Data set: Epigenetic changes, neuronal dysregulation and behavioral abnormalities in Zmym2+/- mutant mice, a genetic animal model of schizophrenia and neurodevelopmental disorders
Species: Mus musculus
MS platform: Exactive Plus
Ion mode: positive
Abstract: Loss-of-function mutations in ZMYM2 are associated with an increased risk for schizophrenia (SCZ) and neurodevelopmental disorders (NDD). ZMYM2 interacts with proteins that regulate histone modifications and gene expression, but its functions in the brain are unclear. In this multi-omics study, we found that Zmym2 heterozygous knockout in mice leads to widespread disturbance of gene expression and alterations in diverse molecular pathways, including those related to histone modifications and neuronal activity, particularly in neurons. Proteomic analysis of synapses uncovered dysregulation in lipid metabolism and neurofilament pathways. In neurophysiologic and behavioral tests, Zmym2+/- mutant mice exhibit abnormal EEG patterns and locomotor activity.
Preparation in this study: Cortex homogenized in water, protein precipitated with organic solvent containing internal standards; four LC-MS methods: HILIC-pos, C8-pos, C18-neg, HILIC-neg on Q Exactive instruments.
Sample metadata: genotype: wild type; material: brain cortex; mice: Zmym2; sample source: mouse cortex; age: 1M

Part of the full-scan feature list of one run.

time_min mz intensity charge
5.42 566.349 3.2e6 1
5.43 351.230 1.5e6 1
5.45 322.274 7.1e6 1
5.47 327.230 1.7e6 -
5.50 363.253 1.1e7 1
5.50 394.296 1.6e6 1
5.51 385.235 3.7e6 1
5.52 524.372 2.0e7 1
5.52 546.354 1.9e6 -
5.54 482.325 4.7e6 1
5.58 379.282 3.4e6 1
5.63 362.327 9.9e5 1
5.63 367.282 8.7e6 1
5.63 345.300 2.5e6 1
5.63 327.290 1.1e6 1
5.69 236.072 1.2e7 1
5.72 449.154 8.5e5 -
5.74 377.269 8.7e5 1
5.76 337.272 1.2e6 1
5.76 339.287 9.0e5 1
5.79 284.295 2.8e6 1
5.84 594.381 1.7e6 1
5.85 381.298 9.2e6 1
5.85 359.316 3.0e6 1
5.85 341.305 1.9e6 1
5.91 466.330 8.8e5 1
5.91 363.287 1.2e6 1
5.92 594.380 3.0e6 1
5.94 466.276 1.5e6 -
5.94 449.285 1.3e6 -
5.95 391.361 5.1e6 -
5.95 299.295 2.1e6 -
5.95 286.282 1.4e6 -
5.95 310.310 1.1e6 1
5.96 368.425 1.7e6 1
5.96 359.316 5.9e8 1
5.96 376.342 2.3e8 1
5.96 341.305 2.3e8 1
5.96 381.298 1.9e8 1
5.96 739.606 7.1e7 1
5.96 267.268 2.0e7 1
5.96 285.279 6.8e6 -
5.96 742.640 1.3e6 1
5.96 801.577 8.0e5 1
5.97 249.258 3.3e6 -
5.97 350.306 8.1e5 -
5.98 390.358 1.9e7 -
5.98 397.272 6.0e6 1
5.98 392.365 9.3e5 -
5.98 443.269 9.8e5 -
6.05 594.381 3.0e6 -
6.07 595.384 1.1e6 -
6.13 391.285 9.9e6 1
6.13 413.267 3.7e6 1
6.13 422.327 1.5e6 1
6.18 353.267 1.4e6 -
6.23 371.316 3.9e6 1
6.23 393.298 1.3e6 1
6.44 365.303 1.1e6 1
6.59 360.324 1.0e7 1
6.60 338.342 3.4e7 1
6.60 369.384 4.4e6 1
6.64 622.445 1.3e7 1
6.64 409.329 1.2e7 1
6.64 387.347 4.2e6 1
6.64 404.374 2.8e6 1
6.64 369.337 1.3e6 1
6.64 425.303 8.0e5 1
6.65 827.638 8.2e5 1
6.70 450.358 5.2e6 -
6.70 419.316 3.0e7 1
6.70 441.298 1.4e7 -
6.73 442.302 4.0e6 -
6.73 477.370 1.3e6 1
6.73 654.381 1.0e6 -
6.74 451.362 1.6e6 -
6.74 457.272 1.4e6 1
6.74 859.607 1.3e6 -
6.91 439.356 1.3e6 1
7.00 433.332 9.9e5 1
7.32 437.361 1.9e6 1
7.38 447.348 1.6e6 1
7.39 469.330 9.6e5 1
7.50 359.316 1.6e6 -
7.50 331.285 1.2e6 -
7.50 369.352 8.9e7 1
7.50 409.345 3.2e6 1
7.58 531.409 4.3e6 1
7.62 564.430 2.1e6 1
7.68 236.072 1.2e7 1
7.69 884.545 1.5e6 1
7.84 441.298 1.4e6 1
7.84 449.155 9.4e5 -
7.94 465.392 1.3e6 1
7.97 657.236 2.2e6 1
7.97 919.495 1.3e6 2
8.00 568.567 1.2e6 1
8.08 880.514 2.5e6 1
8.14 754.540 8.8e5 1
8.25 804.555 3.2e6 1
8.25 762.508 1.5e6 1
8.30 536.166 1.1e6 1
8.30 706.539 9.0e7 1
8.30 813.498 2.2e6 1
8.31 728.520 1.2e7 1
8.31 738.507 1.1e6 1
8.31 796.508 9.4e5 1
8.31 773.946 4.6e6 2
8.31 802.536 1.0e6 1
8.32 780.554 6.4e6 1
8.32 366.140 1.6e6 1
8.32 900.556 1.6e6 1
8.32 878.570 5.9e6 1
8.32 836.523 3.4e6 1
8.32 550.629 1.1e6 1
8.35 703.576 1.6e7 1
8.35 725.557 3.7e6 1
8.35 808.513 1.9e6 1
8.36 876.560 8.4e6 1
8.36 599.504 4.9e6 1
8.36 859.535 2.7e6 1
8.36 881.516 2.6e6 1
8.36 547.400 9.1e5 1
8.37 903.498 8.1e5 1
8.39 854.570 9.1e6 1
8.39 830.570 5.0e6 1
8.39 725.518 4.4e6 1
8.39 812.523 2.3e6 1
8.39 788.521 2.0e6 1
8.40 748.570 1.5e6 1
8.40 768.555 9.1e5 1
8.41 756.552 2.9e6 1
8.44 783.573 1.5e6 -
8.46 839.513 2.9e6 1
8.47 822.523 1.4e6 1
8.47 770.510 9.9e5 -
8.47 732.554 1.6e8 1
8.47 754.536 1.8e7 1
8.47 808.565 1.4e6 1
8.47 728.604 1.3e6 -
8.47 755.037 9.3e5 1
8.47 838.537 8.9e5 -
8.47 690.508 8.3e5 1
8.48 834.528 4.5e6 -
8.48 596.598 2.8e6 1
8.48 740.546 1.4e6 1
8.48 520.509 1.3e6 1
8.49 560.502 2.3e6 1
8.50 538.520 2.7e6 1
8.50 835.532 2.6e6 -
8.52 751.572 7.3e6 1
8.52 902.576 5.7e6 1
8.52 625.519 3.4e6 1
8.52 907.531 1.8e6 1
8.52 729.591 4.3e7 1
8.52 884.544 4.8e6 -
8.52 885.548 4.6e6 1
8.52 705.591 8.5e5 -
8.53 751.534 1.3e6 1
8.55 720.554 2.9e7 1
8.55 742.535 2.3e6 1
8.55 791.544 9.4e5 2
8.55 810.526 8.9e5 1
8.55 766.580 5.8e6 1
8.55 913.529 1.9e6 1
8.56 856.585 1.5e6 -
8.56 829.051 8.5e5 -
8.56 828.551 1.9e7 1
8.57 744.599 6.3e6 1
8.57 726.587 1.6e6 1
8.58 864.621 8.1e5 1
8.59 806.570 4.8e8 1
8.59 764.523 1.3e8 1
8.59 786.504 8.7e6 1
8.59 844.525 1.1e6 -
8.59 532.440 1.2e6 1
8.60 717.590 1.7e6 1
8.62 758.570 1.5e8 1
8.62 780.552 6.8e6 1
8.62 716.523 3.4e6 1
8.64 793.559 2.0e6 2
8.64 410.763 8.7e5 2
8.65 782.570 6.7e8 1
8.65 740.523 3.7e7 1
8.65 804.552 2.9e7 -
8.65 547.529 3.4e6 1
8.65 762.504 2.7e6 -
8.65 692.559 1.6e6 1
8.65 840.623 1.4e6 1
8.65 805.054 1.9e6 1
8.66 763.507 1.1e6 -
8.67 564.536 2.5e7 1
8.67 805.555 1.4e7 -
8.67 546.525 8.3e6 -
8.67 586.518 5.7e6 1
8.67 889.530 2.0e6 1
8.67 820.525 1.5e6 1
8.67 872.541 8.3e5 -
8.69 772.529 1.8e6 1
8.70 766.562 3.0e6 1
8.71 577.520 2.9e6 1
8.71 746.570 2.1e7 1
8.71 537.536 4.1e6 1
8.71 832.586 1.1e8 1
8.71 790.539 3.9e7 1
8.71 854.568 7.6e6 1
8.71 762.530 5.6e6 1
8.71 729.610 4.3e6 -
8.71 710.593 1.2e6 -
8.72 750.586 1.2e7 1
8.72 812.520 3.7e6 1
8.73 728.604 9.2e6 -
8.73 730.613 1.0e6 -
8.74 842.563 9.7e5 -
8.74 882.602 1.6e6 1
8.75 830.568 2.9e6 1
8.75 748.528 1.3e6 1
8.75 840.554 6.5e6 1
8.75 841.528 1.1e6 1
8.76 756.551 3.1e7 1
8.76 785.589 1.9e7 1
8.76 824.539 1.5e6 1
8.76 742.536 2.6e6 1
8.76 718.575 1.8e6 1
8.76 745.558 3.9e6 2
8.76 811.596 2.6e6 -
8.76 757.055 2.3e6 -
8.76 753.539 1.2e6 2
8.78 734.570 1.6e9 1
8.78 808.585 8.4e7 1
8.78 766.538 1.6e7 1
8.78 735.519 3.9e6 -
8.80 768.548 2.2e6 -
8.80 651.533 9.7e5 -
8.80 692.524 9.6e5 1
8.82 836.544 5.8e7 1
8.82 792.623 1.8e6 1
8.82 778.536 1.5e6 1
8.82 821.586 1.4e6 -
8.82 858.601 2.5e6 -
8.82 816.555 1.2e6 1
8.83 820.584 2.1e6 -
8.84 859.604 1.5e6 -
8.84 904.592 1.0e7 1
8.84 627.536 7.0e6 1
8.84 887.565 3.4e6 1
8.84 788.544 3.2e6 1
8.84 858.527 3.0e6 1
8.84 909.548 1.2e6 1
8.84 731.607 4.5e8 1
8.84 753.588 4.2e6 -
8.84 732.557 1.2e6 -
8.85 734.612 3.9e6 -
8.86 754.592 2.2e6 1
8.86 734.482 1.0e6 -
8.86 772.585 2.6e6 1
8.87 790.576 3.0e6 1
8.87 748.528 9.6e7 1
8.87 796.585 6.4e6 1
8.87 770.510 3.8e6 -
8.88 792.590 3.8e6 1
8.88 834.601 6.7e6 1
8.88 751.543 3.9e6 1
8.88 771.512 2.2e6 -
8.88 754.537 8.9e5 1
8.91 812.543 3.6e6 1
8.92 818.638 1.8e6 1
8.93 760.586 1.5e9 1
8.93 761.496 1.5e6 -
8.93 780.059 1.2e6 -
8.93 700.529 1.2e6 1
8.93 767.578 9.7e5 -
8.93 719.542 5.9e6 -
8.93 771.574 3.3e6 -
8.93 762.534 8.7e5 -
8.93 220.165 8.5e5 -
8.95 724.528 2.4e7 1
8.95 718.538 1.4e7 -
8.95 764.597 4.6e6 -
8.95 772.078 3.3e6 1
8.95 766.574 1.9e6 -
8.95 783.067 1.2e6 -
8.95 746.511 9.8e5 -
8.95 720.547 1.5e6 -
8.96 726.537 3.3e6 1
8.96 768.589 3.5e6 1
8.97 768.553 6.0e6 -
8.98 810.601 3.8e7 1
8.98 566.551 3.3e7 1
8.98 548.541 1.3e7 1
8.99 588.533 3.7e6 1
8.99 769.557 3.1e6 1
8.99 832.584 1.7e6 1
8.99 774.543 3.1e7 1
8.99 782.567 1.9e7 1
8.99 796.525 2.4e6 1
8.99 798.541 1.4e6 1
8.99 779.563 1.3e6 1
9.00 818.606 1.1e6 1
9.01 610.185 3.2e6 1
9.01 757.623 1.6e6 1
9.02 748.586 2.5e7 1
9.02 733.623 9.4e6 1
9.02 777.647 1.1e6 1
9.03 814.535 6.8e6 1
9.03 856.583 3.1e6 1
9.03 772.630 2.4e6 1
9.04 834.602 2.3e8 1
9.04 792.555 2.1e8 1
9.04 651.536 1.1e6 -
9.06 786.602 2.5e8 1
9.06 750.544 1.5e7 1
9.06 658.541 1.5e6 1
9.06 816.542 1.1e6 -
9.07 744.555 2.0e7 1
9.07 794.606 2.8e6 -
9.07 809.587 2.3e6 -
9.07 745.621 1.4e6 1
9.08 718.575 1.5e7 1
9.08 795.610 1.4e6 -
9.08 763.550 9.7e5 -
9.08 766.537 9.1e5 -
9.09 720.591 2.9e7 1
9.09 726.543 2.6e6 1
9.10 762.545 1.8e6 -
9.10 627.535 9.3e5 1
9.11 811.542 1.2e6 -
9.12 810.601 4.8e8 1
9.12 768.555 1.5e8 1
9.12 676.529 1.1e6 -
9.14 860.617 4.9e6 1
9.14 832.583 8.7e6 1
9.14 790.536 6.8e6 1
9.14 634.541 4.3e6 1
9.15 838.560 2.3e6 1
9.15 592.568 9.1e5 1
9.15 818.569 8.0e5 1
9.16 639.497 9.9e5 1
9.17 774.602 2.6e7 1
9.17 796.583 2.0e6 1
9.17 738.544 1.1e6 -
9.17 886.633 8.9e5 1
9.17 917.560 8.6e5 1
9.18 734.615 1.1e6 1
9.18 783.573 1.0e6 -
9.18 565.567 8.1e6 1
9.18 778.617 2.0e6 1
9.18 739.573 1.0e6 1
9.19 756.636 1.6e6 1
9.19 858.598 1.0e6 1
9.19 837.620 8.5e6 1
9.19 820.625 1.9e6 1
9.20 798.645 1.1e6 1
9.20 768.588 3.3e6 1
9.21 746.607 7.6e7 1
9.21 562.520 1.9e6 1
9.21 812.545 1.8e6 1
9.21 548.504 1.9e7 1
9.21 790.561 1.4e7 1
9.21 744.591 5.6e6 1
9.21 869.562 1.0e6 -
9.21 553.460 8.8e5 1
9.22 724.526 2.4e6 1
9.22 475.415 1.6e6 1
9.22 702.544 2.6e7 1
9.22 773.591 2.5e6 2
9.22 785.085 1.4e6 -
9.22 820.657 8.6e5 1
9.23 762.601 6.3e8 1
9.23 784.583 2.0e7 1
9.24 720.554 2.6e6 1
9.25 814.623 2.9e6 -
9.25 771.572 2.0e6 -
9.25 794.605 8.4e5 1
9.26 752.560 2.9e7 1
9.26 840.576 6.5e6 1
9.26 774.542 2.8e6 1
9.26 782.652 1.0e6 1
9.26 804.631 8.3e5 -
9.27 660.557 2.3e6 1
9.27 685.436 1.2e6 1
9.27 694.496 3.1e6 1
9.28 663.454 2.2e7 1
9.28 680.481 1.0e7 1
9.28 781.619 1.6e6 1
9.28 755.578 1.5e6 1
9.28 721.507 1.2e6 1
9.29 794.570 5.2e6 1
9.29 796.622 1.3e6 1
9.29 759.638 3.3e7 1
9.29 551.503 1.1e6 -
9.30 818.607 1.2e6 1
9.31 776.560 1.3e8 1
9.31 839.636 4.7e6 -
9.31 586.541 4.1e6 1
9.31 862.633 1.9e6 -
9.31 781.581 1.3e6 1
9.31 313.274 1.0e6 1
9.32 798.541 9.4e6 1
9.33 820.622 1.7e6 1
